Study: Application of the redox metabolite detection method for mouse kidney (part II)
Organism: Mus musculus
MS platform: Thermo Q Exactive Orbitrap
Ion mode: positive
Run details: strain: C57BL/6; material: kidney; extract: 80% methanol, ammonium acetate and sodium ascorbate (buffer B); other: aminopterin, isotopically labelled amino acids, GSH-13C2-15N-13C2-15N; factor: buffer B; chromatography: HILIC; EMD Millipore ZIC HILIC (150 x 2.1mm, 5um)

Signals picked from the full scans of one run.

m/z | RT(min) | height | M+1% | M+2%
183.086 | 8.31 | 5.3e6 | - | -
212.095 | 8.31 | 4.4e6 | - | -
309.042 | 8.31 | 1.9e6 | 6 | 4
262.128 | 8.31 | 1.9e6 | 13 | -
417.115 | 8.31 | 1.1e6 | 13 | -
129.055 | 8.31 | 9.7e5 | - | -
304.086 | 8.31 | 9.7e5 | 6 | -
200.113 | 8.31 | 6.1e5 | - | -
221.042 | 8.34 | 1.4e6 | - | -
165.076 | 8.34 | 9.3e5 | 6 | -
147.065 | 8.34 | 7.1e5 | 9 | 5
387.147 | 8.36 | 2.7e6 | 13 | 3
205.078 | 8.39 | 6.1e5 | - | -
104.071 | 8.41 | 1.1e6 | - | -
248.113 | 8.46 | 2.3e6 | 11 | -
241.129 | 8.49 | 5.2e6 | 11 | 1
200.103 | 8.51 | 7.7e5 | 10 | -
286.140 | 8.61 | 1.2e6 | 12 | -
205.118 | 8.61 | 8.6e5 | 9 | -
191.103 | 8.64 | 1.3e6 | 8 | -
263.074 | 8.64 | 8.0e5 | 9 | -
234.077 | 8.66 | 1.7e6 | 9 | -
351.158 | 8.66 | 8.9e5 | 15 | -
203.053 | 8.69 | 8.3e6 | 6 | -
383.116 | 8.69 | 2.5e6 | 15 | -
219.026 | 8.69 | 6.6e5 | 6 | -
120.066 | 8.71 | 5.7e6 | 5 | -
441.163 | 8.71 | 2.2e6 | 21 | -
178.059 | 8.71 | 2.1e6 | 8 | -
217.068 | 8.71 | 9.3e5 | - | -
198.097 | 8.71 | 7.4e5 | - | -
307.026 | 8.71 | 6.6e5 | - | -
156.077 | 8.74 | 2.4e7 | 6 | 1
165.088 | 8.74 | 4.5e6 | - | -
666.132 | 8.74 | 2.3e6 | 25 | 7
125.076 | 8.74 | 9.6e5 | - | -
252.078 | 8.78 | 1.4e6 | - | -
306.154 | 8.78 | 1.2e6 | 14 | -
110.071 | 8.78 | 6.2e5 | 10 | -
280.092 | 8.81 | 6.6e7 | 9 | 1
296.066 | 8.81 | 7.0e6 | 9 | -
132.066 | 8.81 | 3.2e6 | - | -
126.022 | 8.81 | 2.2e6 | - | -
132.117 | 8.81 | 6.0e5 | - | -
132.081 | 8.83 | 1.5e6 | - | -
411.162 | 8.83 | 9.4e5 | - | -
509.181 | 8.83 | 7.4e5 | - | -
537.195 | 8.86 | 1.9e7 | 18 | 3
336.087 | 8.86 | 4.3e6 | 9 | -
526.198 | 8.86 | 2.5e6 | 51 | -
794.298 | 8.86 | 1.1e6 | - | -
553.169 | 8.86 | 9.9e5 | - | -
662.209 | 8.86 | 7.8e5 | - | -
125.000 | 8.88 | 3.5e6 | - | -
363.086 | 8.88 | 9.4e5 | - | -
231.099 | 8.88 | 8.3e5 | - | -
114.091 | 8.88 | 8.2e5 | - | -
132.077 | 8.91 | 3.8e8 | 0 | -
90.055 | 8.91 | 1.5e7 | - | -
74.096 | 8.91 | 5.2e6 | - | -
133.074 | 8.91 | 4.0e6 | - | -
361.087 | 8.91 | 2.8e6 | - | -
263.146 | 8.91 | 1.7e6 | - | -
487.199 | 8.91 | 1.6e6 | - | -
515.213 | 8.93 | 4.9e7 | 18 | 4
389.179 | 8.93 | 2.3e7 | 13 | 3
133.080 | 8.93 | 1.7e7 | 9 | -
258.099 | 8.93 | 1.4e7 | - | -
446.159 | 8.93 | 2.6e6 | - | -
114.066 | 8.93 | 1.9e6 | - | -
768.122 | 8.93 | 1.6e6 | 40 | -
523.199 | 8.93 | 1.3e6 | - | -
646.282 | 8.93 | 1.2e6 | - | -
86.096 | 8.93 | 1.1e6 | - | -
262.102 | 8.96 | 9.2e6 | 21 | -
247.128 | 8.96 | 1.6e6 | - | -
71.073 | 8.96 | 1.2e6 | - | -
132.117 | 8.96 | 8.4e5 | - | -
166.063 | 8.96 | 5.9e5 | - | -
445.163 | 8.96 | 5.9e5 | - | -
258.110 | 8.98 | 2.0e9 | 9 | 1
90.055 | 8.98 | 1.4e7 | 3 | -
284.106 | 8.98 | 9.0e6 | - | -
230.095 | 8.98 | 8.0e6 | - | -
259.107 | 8.98 | 5.5e6 | - | -
184.073 | 8.98 | 2.7e6 | - | -
132.083 | 8.98 | 1.3e6 | - | -
125.000 | 9.00 | 4.7e6 | - | -
261.604 | 9.00 | 2.4e6 | - | -
98.984 | 9.00 | 1.4e6 | - | -
86.096 | 9.00 | 1.4e6 | - | -
136.061 | 9.00 | 1.1e6 | - | -
605.173 | 9.03 | 5.0e6 | 31 | -
447.163 | 9.03 | 6.9e5 | - | -
147.076 | 9.05 | 7.3e6 | - | -
104.107 | 9.05 | 6.3e6 | - | -
257.998 | 9.05 | 2.9e6 | - | -
130.050 | 9.05 | 2.7e6 | - | -
258.080 | 9.05 | 1.5e6 | - | -
285.109 | 9.05 | 1.0e6 | - | -
232.091 | 9.05 | 7.4e5 | - | -
348.070 | 9.08 | 8.8e7 | 11 | 2
362.083 | 9.08 | 1.0e7 | - | -
258.091 | 9.08 | 5.9e6 | - | -
283.109 | 9.08 | 2.8e6 | - | -
258.132 | 9.08 | 1.9e6 | - | -
98.984 | 9.08 | 1.4e6 | - | -
307.083 | 9.08 | 9.8e5 | - | -
695.133 | 9.08 | 7.5e5 | - | -
108.011 | 9.08 | 7.2e5 | - | -
136.062 | 9.10 | 1.6e6 | - | -
723.114 | 9.10 | 6.9e5 | - | -
119.086 | 9.10 | 6.8e5 | - | -
129.066 | 9.13 | 1.4e6 | - | -
170.058 | 9.13 | 9.1e5 | - | -
370.052 | 9.13 | 7.1e5 | - | -
598.099 | 9.13 | 6.9e5 | - | -
126.022 | 9.15 | 1.0e8 | 2 | 5
251.036 | 9.15 | 7.6e6 | - | -
253.033 | 9.15 | 6.7e5 | - | -
143.048 | 9.17 | 1.8e6 | - | -
148.004 | 9.17 | 1.6e6 | - | -
501.066 | 9.17 | 8.9e5 | - | -
376.051 | 9.17 | 7.6e5 | - | -
229.118 | 9.17 | 5.8e5 | - | -
123.055 | 9.20 | 4.6e6 | - | -
126.027 | 9.20 | 6.6e5 | - | -
773.077 | 9.20 | 6.4e5 | - | -
147.076 | 9.22 | 9.9e7 | 6 | -
74.096 | 9.22 | 5.6e6 | - | -
110.027 | 9.22 | 2.2e6 | - | -
523.048 | 9.22 | 6.0e5 | - | -
73.790 | 9.25 | 9.3e5 | - | -
398.033 | 9.25 | 6.7e5 | - | -
73.789 | 9.25 | 6.4e5 | - | -
789.131 | 9.25 | 6.2e5 | - | -
130.050 | 9.27 | 4.9e7 | 5 | 1
664.117 | 9.27 | 2.9e7 | 26 | 6
332.561 | 9.27 | 2.0e7 | 24 | -
84.044 | 9.27 | 1.8e6 | 8 | -
542.069 | 9.27 | 1.1e6 | 18 | -
148.073 | 9.27 | 8.1e5 | - | -
147.070 | 9.27 | 8.1e5 | - | -
123.055 | 9.30 | 6.3e6 | 7 | -
251.069 | 9.32 | 2.1e6 | 11 | 6
189.123 | 9.32 | 1.1e6 | - | -
74.096 | 9.35 | 5.6e6 | - | -
146.092 | 9.35 | 1.8e6 | 6 | -
190.071 | 9.35 | 1.1e6 | 8 | -
133.061 | 9.35 | 1.0e6 | - | -
169.058 | 9.37 | 1.1e6 | 8 | -
337.079 | 9.37 | 1.0e6 | - | -
686.099 | 9.37 | 7.5e5 | 23 | -
261.144 | 9.37 | 6.3e5 | - | -
156.077 | 9.40 | 2.3e6 | - | -
190.119 | 9.40 | 2.1e6 | 9 | -
233.113 | 9.40 | 1.4e6 | 11 | -
360.141 | 9.47 | 7.5e5 | 14 | -
148.060 | 9.49 | 2.1e7 | - | -
308.091 | 9.52 | 1.1e8 | 11 | 4
330.073 | 9.52 | 1.8e7 | 11 | 5
346.047 | 9.52 | 3.3e6 | 10 | 10
615.175 | 9.52 | 1.4e6 | 25 | 8
637.158 | 9.52 | 1.3e6 | 27 | 12
219.097 | 9.52 | 8.3e5 | 11 | -
352.055 | 9.52 | 7.4e5 | 13 | -
179.048 | 9.52 | 6.9e5 | - | -
298.176 | 9.52 | 5.9e5 | 18 | -
76.039 | 9.57 | 1.6e6 | - | -
323.145 | 9.57 | 9.0e5 | 17 | -
175.071 | 9.59 | 6.2e5 | - | -
227.114 | 9.62 | 6.5e6 | 10 | -
104.071 | 9.62 | 1.8e6 | 6 | -
148.066 | 9.64 | 8.1e5 | - | -
148.054 | 9.64 | 8.0e5 | - | -
332.145 | 9.64 | 7.9e5 | 15 | -
130.050 | 9.67 | 2.3e7 | - | -
84.044 | 9.67 | 2.1e6 | - | -
170.042 | 9.67 | 1.1e6 | - | -
106.050 | 9.67 | 9.0e5 | - | -
148.060 | 9.69 | 1.3e8 | 0 | 1
149.064 | 9.69 | 7.7e6 | 2 | 1
212.095 | 9.69 | 5.3e6 | 9 | 6
102.055 | 9.69 | 1.6e6 | 5 | -
154.074 | 9.69 | 9.6e5 | - | -
331.111 | 9.69 | 7.1e5 | 11 | 30
238.045 | 9.72 | 3.8e6 | 7 | -
76.039 | 9.72 | 2.6e6 | 3 | -
309.129 | 9.72 | 1.1e6 | 14 | -
254.019 | 9.72 | 7.5e5 | - | -
453.101 | 9.72 | 7.1e5 | - | -
216.063 | 9.76 | 2.1e7 | 6 | 1
431.119 | 9.76 | 1.1e6 | 10 | -
425.044 | 9.76 | 1.0e6 | - | -
118.061 | 9.79 | 3.7e7 | 0 | -
399.130 | 9.79 | 3.3e6 | 9 | 20
119.064 | 9.79 | 1.2e6 | - | -
198.053 | 9.79 | 1.1e6 | - | -
421.111 | 9.79 | 1.0e6 | 16 | -
222.029 | 9.79 | 7.4e5 | - | -
